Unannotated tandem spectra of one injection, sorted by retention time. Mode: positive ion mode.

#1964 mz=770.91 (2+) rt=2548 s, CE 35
258.05/2
310.31/1
355.21/8
367.27/1
426.33/11
454.25/21
544.37/4
728.38/11
813.41/5
843.48/2
990.66/2
1052.59/1
1087.57/100
1088.42/2
1186.72/6
1372.71/2

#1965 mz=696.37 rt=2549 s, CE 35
286.07/11
355.33/21
367.05/13
393.10/11
426.29/15
454.32/84
528.35/19
537.26/69
557.63/10
565.29/43
567.45/16
579.19/51
583.22/90
597.44/20
650.18/11
652.40/19
668.38/57
678.31/100

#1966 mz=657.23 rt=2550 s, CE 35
204.01/23
274.13/11
292.12/15
366.09/100
393.38/10
552.70/7
564.67/10
587.35/9
592.75/8
604.65/10
611.62/10
612.57/18
621.36/10
630.46/14
638.48/14
639.51/31
640.47/16
648.93/30

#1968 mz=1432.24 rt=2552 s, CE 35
737.43/20
849.65/44
1039.53/30
1191.61/31
1269.14/29
1286.69/32
1301.01/29
1317.92/32
1334.07/26
1352.20/44
1359.81/34
1372.02/30
1374.19/100
1383.86/55
1388.59/23
1400.74/34
1406.69/21
1414.83/26

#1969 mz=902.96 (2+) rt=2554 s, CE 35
696.39/8
728.49/100
729.50/25
750.56/12
782.04/80
782.66/44
835.53/11
838.75/17
894.13/15
1059.58/45
1060.64/20
1077.54/80
1078.57/31
1087.67/12
1109.69/75
1110.71/36
1208.73/16
1209.69/8

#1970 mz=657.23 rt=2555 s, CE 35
186.00/12
274.10/23
364.52/11
366.10/100
394.55/19
402.66/14
564.33/13
573.31/13
575.68/14
578.52/12
592.40/24
604.23/12
609.69/14
611.67/13
613.27/12
638.54/43
644.14/28
648.01/57

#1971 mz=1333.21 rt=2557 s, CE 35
1007.80/24
1030.39/38
1039.51/78
1182.56/87
1183.36/44
1184.57/27
1201.99/26
1204.36/34
1207.87/44
1218.66/32
1219.92/24
1269.45/41
1276.21/29
1283.33/26
1284.36/34
1304.75/27
1315.32/100
1316.10/27

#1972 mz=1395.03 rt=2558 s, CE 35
622.44/54
657.32/36
750.40/88
808.57/47
1034.63/88
1035.51/34
1100.87/38
1245.32/32
1258.12/44
1266.74/60
1267.69/50
1290.89/83
1331.82/36
1358.54/33
1359.77/56
1367.92/39
1376.91/100
1377.94/80

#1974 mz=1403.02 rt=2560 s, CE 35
589.36/38
868.17/39
913.66/32
1047.48/45
1061.83/50
1139.80/74
1167.82/36
1181.80/47
1210.91/45
1217.43/33
1263.15/42
1324.12/35
1336.10/73
1344.68/100
1359.25/52
1384.64/54
1385.56/42
1386.63/36

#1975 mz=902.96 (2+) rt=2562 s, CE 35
728.52/90
729.51/32
750.52/11
782.26/100
783.15/20
838.85/14
873.06/24
894.24/27
1059.56/38
1060.61/21
1077.63/72
1078.61/37
1079.61/10
1087.68/11
1109.68/60
1110.63/37
1111.63/14
1208.72/12

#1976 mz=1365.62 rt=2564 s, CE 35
570.35/81
815.68/72
1043.42/61
1065.55/85
1066.43/88
1191.54/43
1192.28/39
1236.82/82
1242.59/41
1281.27/100
1297.50/42
1301.71/51
1312.08/45
1312.89/45
1316.67/63
1322.42/45
1332.56/66
1347.94/70

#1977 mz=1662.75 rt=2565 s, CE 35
1445.48/13
1467.98/10
1511.53/9
1545.07/19
1549.16/12
1551.51/100
1553.16/10
1559.74/10
1569.96/10
1571.00/13
1589.52/96
1590.23/11
1591.45/19
1600.32/18
1621.83/13
1636.16/12
1643.91/9
1645.06/9

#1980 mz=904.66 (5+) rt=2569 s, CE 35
728.52/15
729.56/16
782.86/29
783.69/17
873.34/61
874.15/19
882.03/18
882.77/19
895.27/17
1037.81/14
1061.52/13
1066.05/18
1078.76/15
1079.67/12
1094.34/100
1110.66/19
1111.62/19
1112.55/12

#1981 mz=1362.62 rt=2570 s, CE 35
1034.82/63
1113.57/38
1134.68/35
1146.74/46
1154.75/39
1187.12/41
1207.60/52
1217.72/35
1231.57/47
1236.53/35
1240.47/64
1304.49/100
1305.09/76
1305.94/42
1313.99/76
1320.96/56
1322.15/34
1344.49/78

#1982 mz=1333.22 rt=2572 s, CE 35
528.01/13
1039.23/44
1039.93/100
1040.70/36
1074.48/14
1085.87/17
1101.18/14
1122.52/12
1182.56/40
1183.32/55
1184.25/16
1265.16/17
1275.19/23
1279.59/17
1283.48/16
1297.65/13
1315.44/23
1316.62/15

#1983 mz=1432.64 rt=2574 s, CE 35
891.82/27
1048.64/28
1082.48/39
1113.40/28
1168.41/28
1202.76/28
1208.81/37
1222.52/37
1292.20/43
1304.69/99
1335.15/100
1345.61/32
1373.65/30
1374.68/76
1383.96/47
1402.97/58
1414.41/74
1415.75/36

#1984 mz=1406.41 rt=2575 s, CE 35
1033.53/45
1039.28/40
1100.65/27
1208.78/63
1215.01/30
1216.88/30
1218.21/41
1264.30/82
1265.52/26
1329.07/69
1339.75/36
1348.49/27
1349.44/28
1357.15/58
1369.81/25
1376.21/34
1388.59/100
1389.89/35

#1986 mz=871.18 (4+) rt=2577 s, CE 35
544.49/96
728.57/19
760.27/6
766.30/36
799.31/97
831.77/7
843.49/13
971.64/30
990.51/6
1055.83/33
1087.07/11
1087.72/84
1088.68/28
1112.81/6
1148.66/35
1149.26/36
1198.14/99
1198.80/100

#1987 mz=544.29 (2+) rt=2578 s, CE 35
217.11/18
245.03/15
360.11/56
361.20/7
489.36/3
525.40/2
526.31/3
560.37/3
631.47/3
727.82/10
728.53/100
729.52/26
840.51/3
843.54/86
844.55/19
941.44/3
990.58/12
991.66/4

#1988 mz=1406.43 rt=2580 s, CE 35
528.44/19
1046.44/39
1138.69/19
1207.36/19
1208.91/26
1212.04/25
1215.08/38
1217.57/58
1264.26/22
1304.50/66
1339.43/32
1347.90/100
1348.91/93
1362.98/20
1379.28/24
1387.98/61
1388.92/66

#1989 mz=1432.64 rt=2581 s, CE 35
887.61/13
1256.66/19
1275.53/20
1286.74/30
1308.01/11
1316.62/11
1319.48/15
1330.01/12
1337.95/13
1349.58/26
1353.30/38
1374.29/100
1383.63/26
1388.22/14
1388.84/12
1402.24/17
1408.30/17
1414.81/37

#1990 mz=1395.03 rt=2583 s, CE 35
622.51/55
657.28/27
750.46/83
852.38/23
927.73/28
1034.76/54
1035.58/28
1207.79/40
1209.42/29
1267.31/25
1281.37/31
1285.55/32
1291.06/67
1339.97/30
1374.82/27
1376.90/100
1377.68/73
1378.59/42

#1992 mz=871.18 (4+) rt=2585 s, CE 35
544.49/88
594.09/8
728.45/20
766.23/31
799.27/93
843.46/10
971.72/30
990.56/6
1055.52/22
1056.14/15
1079.16/6
1087.66/92
1088.69/25
1112.77/6
1133.93/6
1148.82/69
1198.11/100
1198.76/98

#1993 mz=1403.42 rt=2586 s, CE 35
998.82/47
1028.71/61
1034.59/57
1047.43/43
1208.55/35
1247.28/72
1257.40/35
1299.00/34
1304.79/51
1329.94/70
1336.22/34
1337.17/100
1344.94/74
1366.95/71
1381.73/36
1383.17/39
1384.73/60
1385.74/39

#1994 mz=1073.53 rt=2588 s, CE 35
355.06/3
378.28/1
393.19/3
426.23/3
454.29/7
537.42/7
565.22/4
579.35/9
583.43/18
597.30/3
668.40/4
678.30/12
696.35/100
831.42/20
940.44/5
1041.37/5
1054.31/2
1055.45/3

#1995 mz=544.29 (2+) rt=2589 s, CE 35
217.08/18
245.07/15
360.15/56
361.19/7
489.27/3
526.28/3
535.58/2
599.40/3
631.41/3
727.88/11
728.58/100
729.52/29
840.47/3
843.49/87
844.49/25
941.48/3
990.63/14
991.60/6

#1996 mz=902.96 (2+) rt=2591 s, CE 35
696.35/9
728.54/100
729.54/32
750.60/15
781.94/63
782.62/60
835.56/12
838.81/18
894.34/10
1059.59/45
1060.64/21
1077.61/87
1078.61/37
1087.64/17
1091.43/25
1109.66/70
1110.70/36
1208.74/18

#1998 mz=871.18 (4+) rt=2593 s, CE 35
544.52/47
728.54/9
757.03/4
766.35/16
799.33/48
843.51/6
971.51/11
972.12/6
1041.59/3
1055.80/15
1079.24/4
1087.63/51
1088.69/12
1112.79/3
1133.80/5
1148.90/37
1198.40/100
1199.42/5

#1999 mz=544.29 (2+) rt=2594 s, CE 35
217.07/20
245.12/15
360.13/61
361.18/8
364.90/4
489.40/3
525.42/4
535.64/4
560.30/3
631.45/4
727.91/16
728.57/100
729.66/28
840.46/4
843.48/93
844.49/25
990.57/14
991.66/6

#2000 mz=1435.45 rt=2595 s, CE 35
577.56/40
778.63/32
1042.47/46
1114.83/47
1167.67/31
1230.84/73
1253.66/34
1304.14/75
1340.45/34
1352.94/39
1353.62/32
1370.04/67
1377.36/99
1403.76/100
1414.21/50
1417.57/37
1418.82/57
1419.45/49

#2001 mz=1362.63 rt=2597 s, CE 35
528.31/21
1034.33/25
1034.99/27
1039.20/19
1039.82/21
1139.98/19
1198.84/29
1231.72/26
1236.58/100
1254.94/25
1297.73/18
1304.33/24
1306.24/19
1313.55/17
1334.65/24
1344.84/18
1345.67/24
1347.97/16

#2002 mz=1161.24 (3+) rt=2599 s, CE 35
728.50/39
729.54/9
914.99/8
962.81/11
971.72/28
1087.04/13
1087.71/100
1088.71/16
1181.51/10
1198.17/28
1198.79/13
1310.66/9
1377.87/44
1439.56/16
1540.74/52
1541.80/18
1942.06/17
1943.21/8

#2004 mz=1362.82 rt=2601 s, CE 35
1031.78/17
1039.78/25
1072.42/18
1093.48/38
1101.22/18
1102.05/16
1150.46/21
1160.90/19
1244.59/34
1304.27/100
1308.23/24
1310.46/32
1314.15/24
1337.02/25
1338.43/36
1340.86/33
1344.34/20
1345.42/26

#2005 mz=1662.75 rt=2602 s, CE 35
1245.23/3
1385.49/3
1400.33/4
1506.84/4
1515.20/6
1549.63/13
1551.38/48
1552.14/43
1562.13/4
1571.91/4
1590.12/100
1593.54/6
1601.69/10
1609.70/3
1612.98/3
1624.53/3
1637.20/7
1644.87/3

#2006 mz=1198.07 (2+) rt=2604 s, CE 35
710.48/84
711.47/47
824.91/22
825.55/100
826.51/31
940.56/19
1035.03/20
1035.72/16
1141.68/32
1175.55/17
1179.76/22
1180.62/44
1181.48/50
1457.80/15
1634.78/21
1791.03/15
1791.90/15
1941.94/25

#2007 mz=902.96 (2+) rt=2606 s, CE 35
579.28/11
728.49/100
729.54/11
750.58/12
781.97/95
782.65/14
835.47/15
838.44/10
1059.61/46
1062.78/16
1077.63/78
1078.60/16
1087.53/21
1090.84/50
1091.67/16
1109.66/89
1110.71/16
1208.74/22

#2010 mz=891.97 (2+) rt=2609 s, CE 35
355.25/5
426.26/2
454.24/5
579.18/8
583.35/5
597.33/6
668.43/2
678.28/12
679.31/2
696.39/36
697.45/8
728.49/7
771.24/71
1087.66/100
1088.67/34
1186.65/19
1187.71/8
1372.71/3

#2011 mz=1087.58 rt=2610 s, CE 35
368.23/6
453.21/3
481.25/12
560.35/3
564.28/3
582.35/4
599.44/3
710.53/5
727.34/13
728.49/100
823.44/2
840.46/17
843.60/5
923.50/3
941.53/7
959.48/4
1069.65/11
1070.80/3

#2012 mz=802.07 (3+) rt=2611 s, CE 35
469.35/29
547.97/42
597.37/20
604.50/26
632.88/16
724.05/100
733.04/40
904.62/26
939.68/19
940.56/72
941.60/16
959.57/18
968.41/41
969.14/16
1042.33/21
1106.75/25
1115.80/52
1197.66/18

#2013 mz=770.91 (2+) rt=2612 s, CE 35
355.26/16
367.35/3
426.23/10
454.33/15
544.57/4
593.84/2
623.24/2
727.49/4
728.57/6
742.44/2
752.43/3
753.49/3
843.59/2
990.43/2
1087.68/100
1186.47/4
1187.07/4
1372.90/2

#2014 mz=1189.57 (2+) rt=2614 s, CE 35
622.38/20
729.58/17
849.61/41
891.44/17
908.40/35
926.48/20
1039.47/23
1107.56/25
1122.63/22
1123.95/17
1124.74/22
1157.54/20
1171.71/53
1172.57/27
1238.59/51
1339.63/55
1452.73/100
1756.89/30

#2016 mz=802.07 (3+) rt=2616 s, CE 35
469.32/31
547.93/43
597.36/19
604.38/25
633.03/20
676.60/19
724.08/100
732.90/27
790.30/19
904.35/38
939.79/26
940.63/71
959.71/19
968.11/17
968.75/46
1042.00/34
1106.52/18
1115.56/58

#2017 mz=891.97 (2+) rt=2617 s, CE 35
355.18/4
426.27/2
454.25/6
579.28/8
583.32/5
597.30/6
678.37/11
679.47/2
696.40/37
697.40/7
728.54/4
771.20/67
772.22/2
1087.66/100
1088.68/35
1186.70/18
1187.69/7
1372.75/3

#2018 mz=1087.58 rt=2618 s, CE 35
368.25/6
481.29/12
489.30/3
560.47/4
564.46/2
582.31/4
599.32/3
710.48/7
727.54/18
728.49/100
823.46/2
840.40/18
843.50/5
923.42/3
941.41/7
959.48/3
1069.63/9
1070.69/3

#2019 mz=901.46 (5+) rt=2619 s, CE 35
779.26/7
779.97/10
853.80/8
858.49/26
871.10/8
875.18/18
882.31/25
885.75/8
961.56/23
968.48/12
1001.00/10
1033.72/20
1053.58/11
1061.92/32
1090.21/100
1110.59/15
1138.29/21
1144.18/20

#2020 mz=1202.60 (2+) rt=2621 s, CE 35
481.25/13
580.40/27
710.52/59
711.59/14
825.48/65
826.58/13
940.57/31
1185.47/16
1381.70/19
1464.83/20
1579.87/23
1580.80/13
1693.69/12
1694.75/30
1824.02/26
1825.09/100
1826.16/49
1924.08/19

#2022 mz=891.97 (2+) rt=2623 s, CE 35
355.13/4
454.20/5
579.27/9
583.28/5
597.32/6
678.36/10
679.43/2
696.42/36
697.40/7
728.49/6
771.19/68
772.25/2
1087.59/100
1088.62/37
1186.68/20
1187.78/8
1372.66/3
1373.75/2

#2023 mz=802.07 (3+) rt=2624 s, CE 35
469.35/49
547.89/52
597.43/36
604.46/33
676.56/27
723.93/100
724.60/26
732.94/43
790.28/30
904.54/34
939.56/37
940.58/89
959.78/26
968.68/69
1042.18/47
1106.43/28
1115.02/30
1115.79/81

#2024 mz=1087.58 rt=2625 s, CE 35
360.12/3
368.27/6
453.27/3
481.27/11
560.42/3
564.40/3
582.41/4
599.29/3
710.42/6
727.41/13
728.50/100
840.48/18
843.44/5
923.38/2
941.46/7
959.57/4
1069.69/8
1070.63/3

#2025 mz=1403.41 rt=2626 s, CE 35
856.61/22
1184.82/21
1196.22/28
1212.32/29
1256.62/32
1280.31/21
1293.57/45
1329.42/52
1338.82/23
1344.53/81
1345.48/32
1361.38/29
1366.61/29
1371.99/25
1381.49/24
1383.26/60
1384.32/100
1385.45/87

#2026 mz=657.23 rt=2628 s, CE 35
366.11/55
461.42/9
469.61/40
535.38/11
541.82/17
560.31/8
584.31/11
597.71/12
598.50/12
609.82/8
610.55/19
627.93/33
628.70/17
638.42/29
639.28/20
647.27/100
648.05/11
648.96/9

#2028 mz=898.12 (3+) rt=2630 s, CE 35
544.48/31
728.55/8
745.11/4
746.92/11
753.99/30
771.08/15
789.42/4
794.92/10
803.51/87
843.46/4
1087.56/100
1088.70/14
1152.53/20
1166.83/5
1186.69/9
1223.35/4
1605.76/20
1606.79/4

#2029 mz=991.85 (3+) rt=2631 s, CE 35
482.35/7
518.42/12
727.92/10
728.69/45
729.55/100
730.49/19
743.41/5
744.46/17
745.46/7
797.37/5
845.54/10
878.43/10
927.58/7
963.72/8
970.93/5
973.46/7
974.50/20
1228.61/18

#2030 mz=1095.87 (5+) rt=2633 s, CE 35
652.35/10
653.36/8
751.58/8
752.51/16
881.56/9
950.57/8
966.53/17
967.49/7
978.55/18
979.66/7
995.53/8
996.51/58
997.63/12
1063.80/13
1067.61/50
1068.57/6
1077.54/100
1078.55/38

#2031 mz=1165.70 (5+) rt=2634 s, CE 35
1033.93/7
1037.98/6
1074.27/20
1088.38/8
1125.10/7
1129.12/36
1207.54/36
1256.19/24
1275.27/4
1328.87/4
1329.52/11
1377.82/24
1378.53/9
1383.38/40
1432.08/100
1437.30/5
1486.00/17
1505.20/6

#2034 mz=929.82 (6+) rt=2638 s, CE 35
758.46/61
858.50/46
896.48/29
899.87/34
902.94/34
906.98/100
911.38/34
915.26/28
960.78/54
998.79/42
1110.56/29
1133.53/41
1138.40/44
1144.17/80
1161.73/28
1181.92/27
1200.55/45
1205.22/54

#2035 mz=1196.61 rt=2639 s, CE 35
452.32/4
469.26/3
580.39/3
675.49/3
693.52/4
710.45/100
825.58/4
922.52/3
1052.64/4
1121.65/3
1131.58/4
1148.55/3
1160.74/5
1161.66/8
1162.67/3
1166.71/5
1178.60/50
1179.59/51

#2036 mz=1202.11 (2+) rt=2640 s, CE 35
481.27/10
580.28/28
710.42/31
939.56/10
1094.60/10
1139.70/10
1184.94/10
1309.75/15
1380.80/13
1508.89/9
1655.91/11
1693.78/14
1694.91/10
1807.05/13
1824.00/100
1824.99/68
1923.02/17
1924.16/14

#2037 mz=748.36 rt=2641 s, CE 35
405.24/9
463.29/6
481.22/9
504.46/7
520.35/6
532.21/6
534.24/27
552.41/6
562.26/7
580.35/55
603.31/50
631.32/100
633.52/7
649.39/51
702.43/39
703.41/5
720.48/53
730.36/71

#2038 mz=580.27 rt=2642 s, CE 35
237.14/26
334.15/6
336.24/13
348.24/9
352.23/12
366.21/5
435.25/5
451.22/13
463.22/33
465.33/4
481.30/49
493.25/5
509.43/4
534.35/20
535.31/11
552.26/100
562.30/47
563.36/6

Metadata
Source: Homo sapiens
Instrument: Thermo LTQ XL
Treatment: exercise on treadmill
Fraction: gel slice E
Method: gel loaded with 2ug_Protein
Material: sweat
This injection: chromatography: Reversed phase; Easy-Spray PepMap 50µm x 150µm, 100Å, 2µm
Dataset: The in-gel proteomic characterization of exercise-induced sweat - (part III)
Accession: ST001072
